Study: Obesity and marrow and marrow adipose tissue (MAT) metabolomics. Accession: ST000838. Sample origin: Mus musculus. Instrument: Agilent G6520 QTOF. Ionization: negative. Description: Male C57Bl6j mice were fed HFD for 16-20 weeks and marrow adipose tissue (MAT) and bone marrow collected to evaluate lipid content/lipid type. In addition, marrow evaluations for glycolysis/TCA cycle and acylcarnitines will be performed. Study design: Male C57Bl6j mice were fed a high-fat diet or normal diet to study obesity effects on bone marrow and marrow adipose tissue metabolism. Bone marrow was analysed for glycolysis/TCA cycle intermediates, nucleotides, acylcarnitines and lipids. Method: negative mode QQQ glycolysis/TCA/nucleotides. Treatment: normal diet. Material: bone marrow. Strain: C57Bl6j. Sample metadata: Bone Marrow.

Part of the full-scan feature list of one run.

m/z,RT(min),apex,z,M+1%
684.040,18.12,3.9e3,-,-
668.065,18.12,3.3e3,-,-
708.050,18.12,2.8e3,-,-
706.024,18.12,1.2e3,-,-
256.236,18.12,1.2e3,-,-
236.025,18.14,2.3e3,-,-
803.895,18.14,1.5e3,2,80
373.101,18.16,1.8e3,-,-
782.045,18.16,1.0e3,3,153
344.028,18.17,4.1e3,-,-
211.002,18.17,3.7e3,-,-
397.976,18.19,3.3e3,-,-
667.080,18.19,1.9e3,-,-
407.285,18.19,1.1e3,-,-
433.937,18.19,1.1e3,-,-
360.003,18.21,4.0e3,-,-
400.022,18.21,3.3e3,-,-
381.999,18.21,3.2e3,-,-
286.913,18.21,2.8e3,1,17
683.058,18.21,2.3e3,-,-
417.961,18.21,1.7e3,-,-
453.937,18.21,1.3e3,-,-
455.931,18.21,1.2e3,-,-
492.045,18.21,1.1e3,-,-
160.843,18.21,1.1e3,-,-
210.933,18.22,1.7e3,-,-
232.926,18.24,4.7e3,-,-
337.056,18.24,1.7e3,-,-
799.403,18.24,1.1e3,3,96
691.090,18.26,2.5e3,-,-
330.063,18.27,3.1e3,-,-
719.355,18.29,3.1e3,3,113
437.078,18.29,1.2e3,-,-
493.924,18.29,1.2e3,-,-
461.976,18.29,1.2e3,-,-
441.973,18.31,3.0e3,-,-
165.020,18.31,2.2e3,-,-
466.013,18.31,1.4e3,-,-
851.450,18.31,1.3e3,3,150
463.966,18.31,1.0e3,-,-
1079.536,18.32,3.8e3,2,101
121.030,18.32,2.4e3,-,-
477.948,18.32,2.0e3,-,-
479.943,18.32,1.6e3,-,-
426.014,18.32,1.5e3,-,-
746.093,18.32,1.4e3,-,-
773.059,18.32,1.3e3,-,-
461.972,18.32,1.2e3,-,-
444.025,18.34,2.6e3,-,-
789.037,18.34,2.5e3,1,30
753.070,18.34,2.2e3,1,35
450.034,18.34,1.7e3,-,-
805.014,18.34,1.4e3,1,38
481.987,18.34,1.4e3,-,-
426.021,18.34,1.4e3,-,-
457.947,18.34,1.3e3,-,-
717.090,18.34,1.2e3,-,-
775.061,18.34,1.1e3,-,-
134.048,18.36,2.5e3,-,-
428.057,18.36,2.5e3,-,-
360.075,18.36,2.2e3,-,-
769.030,18.36,1.2e3,-,-
709.128,18.36,1.2e3,-,-
1100.119,18.36,1.1e3,-,-
730.118,18.36,1.1e3,-,-
502.011,18.37,4.4e3,1,29
516.056,18.37,2.6e3,1,26
1078.137,18.37,2.2e3,1,44
1062.165,18.37,1.7e3,1,42
653.133,18.37,1.4e3,1,36
401.008,18.37,1.1e3,-,-
561.977,18.37,1.1e3,-,-
615.145,18.39,2.2e3,1,33
1034.121,18.39,2.1e3,1,41
1056.109,18.39,1.7e3,1,45
1040.137,18.39,1.6e3,-,-
306.570,18.39,1.5e3,-,-
338.051,18.39,1.4e3,-,-
559.066,18.39,1.3e3,1,36
1018.150,18.41,3.6e3,1,41
1002.173,18.41,1.7e3,1,46
935.185,18.41,1.5e3,1,51
272.089,18.42,2.6e3,1,20
609.773,18.42,1.7e3,2,63
610.271,18.42,1.1e3,2,42
709.045,18.44,2.9e3,1,32
304.057,18.44,2.4e3,-,-
655.111,18.46,4.4e3,1,32
604.073,18.46,2.7e3,1,26
589.079,18.46,2.1e3,1,31
941.487,18.46,1.4e3,1,54
626.038,18.47,1.3e3,-,-
725.018,18.47,1.1e3,-,-
812.078,18.49,1.5e3,-,-
948.408,18.49,1.3e3,1,62
608.055,18.51,3.9e3,2,41
607.805,18.51,3.2e3,2,103
1167.082,18.51,1.3e3,2,159
1033.045,18.51,1.1e3,2,97
777.719,18.52,1.8e3,3,107
583.287,18.52,1.7e3,-,-
668.795,18.52,1.7e3,2,88
583.039,18.52,1.2e3,2,73
823.395,18.52,1.1e3,1,71
811.744,18.54,3.6e3,-,-
258.921,18.54,1.1e3,-,-
1168.086,18.56,1.4e3,-,-
160.843,18.56,1.1e3,-,-
781.351,18.57,2.7e3,2,82
233.926,18.57,1.2e3,-,-
458.183,18.59,3.1e3,-,-
551.773,18.59,2.8e3,2,59
247.043,18.59,2.5e3,1,13
110.899,18.59,1.5e3,-,-
1104.551,18.59,1.2e3,1,67
208.936,18.61,3.9e3,-,-
453.938,18.61,1.5e3,-,-
463.269,18.61,1.3e3,-,-
360.003,18.62,5.0e3,1,17
344.029,18.62,4.8e3,-,-
286.913,18.62,4.1e3,1,21
400.024,18.62,2.8e3,-,-
683.056,18.62,2.3e3,1,25
667.084,18.62,2.1e3,1,29
455.933,18.62,1.7e3,-,-
417.960,18.64,1.8e3,-,-
210.932,18.64,1.7e3,-,-
488.283,18.64,1.2e3,-,-
401.990,18.64,1.1e3,1,33
996.401,18.64,1.1e3,1,36
497.699,18.67,1.4e3,2,62
489.279,18.69,2.1e3,-,-
108.902,18.69,1.7e3,-,-
279.235,18.69,1.1e3,-,-
503.279,18.70,1.7e3,-,-
657.315,18.70,1.6e3,1,41
433.298,18.70,1.6e3,1,40
470.258,18.70,1.5e3,-,-
680.347,18.70,1.3e3,2,71
807.346,18.70,1.1e3,2,49
162.840,18.70,1.1e3,-,-
325.020,18.72,1.5e3,-,-
258.923,18.72,1.1e3,-,-
816.384,18.74,1.5e3,1,60
513.299,18.74,1.2e3,-,-
717.321,18.75,1.1e3,-,-
487.285,18.77,3.6e3,-,-
461.271,18.77,2.6e3,-,-
875.443,18.77,2.5e3,-,-
886.857,18.77,1.6e3,2,105
197.808,18.77,1.6e3,-,-
601.327,18.77,1.5e3,-,-
867.873,18.79,3.5e3,2,91
883.848,18.79,3.1e3,2,110
195.811,18.79,1.4e3,-,-
897.807,18.79,1.1e3,-,-
515.287,18.79,1.1e3,-,-
444.243,18.79,1.1e3,-,-
407.282,18.80,1.4e3,-,-
850.388,18.80,1.2e3,1,54
288.911,18.82,2.3e3,-,-
724.332,18.82,1.7e3,2,66
905.867,18.85,1.8e3,2,91
913.856,18.87,2.6e3,2,83
384.034,18.87,1.7e3,-,-
400.010,18.87,1.4e3,-,-
924.850,18.87,1.2e3,2,107
894.876,18.89,3.4e3,2,111
154.936,18.89,3.2e3,-,-
482.011,18.89,2.0e3,-,-
821.383,18.89,1.9e3,1,50
497.985,18.90,2.0e3,-,-
207.070,18.90,1.7e3,-,-
307.079,18.90,1.3e3,-,-
460.030,18.92,4.3e3,1,20
234.914,18.94,4.8e3,-,-
78.959,18.94,2.8e3,-,-
312.890,18.94,2.5e3,-,-
118.952,18.94,1.3e3,-,-
170.903,18.94,1.3e3,-,-
291.084,18.95,4.7e3,-,-
252.926,18.95,2.2e3,-,-
372.848,18.95,1.8e3,-,-
350.824,18.95,1.2e3,-,-
825.916,18.97,4.9e3,3,179
825.750,18.97,2.2e3,-,-
252.923,18.97,2.1e3,-,-
999.091,18.97,1.7e3,-,-
999.299,18.97,1.6e3,-,-
134.926,18.97,1.5e3,-,-
294.884,18.97,1.2e3,-,-
999.693,18.97,1.1e3,-,-
992.099,18.99,5.0e3,-,-
826.749,18.99,2.5e3,-,-
707.925,18.99,2.2e3,-,-
708.070,18.99,1.9e3,-,-
999.486,18.99,1.7e3,-,-
156.931,18.99,1.5e3,-,-
356.861,18.99,1.4e3,-,-
708.211,18.99,1.3e3,-,-
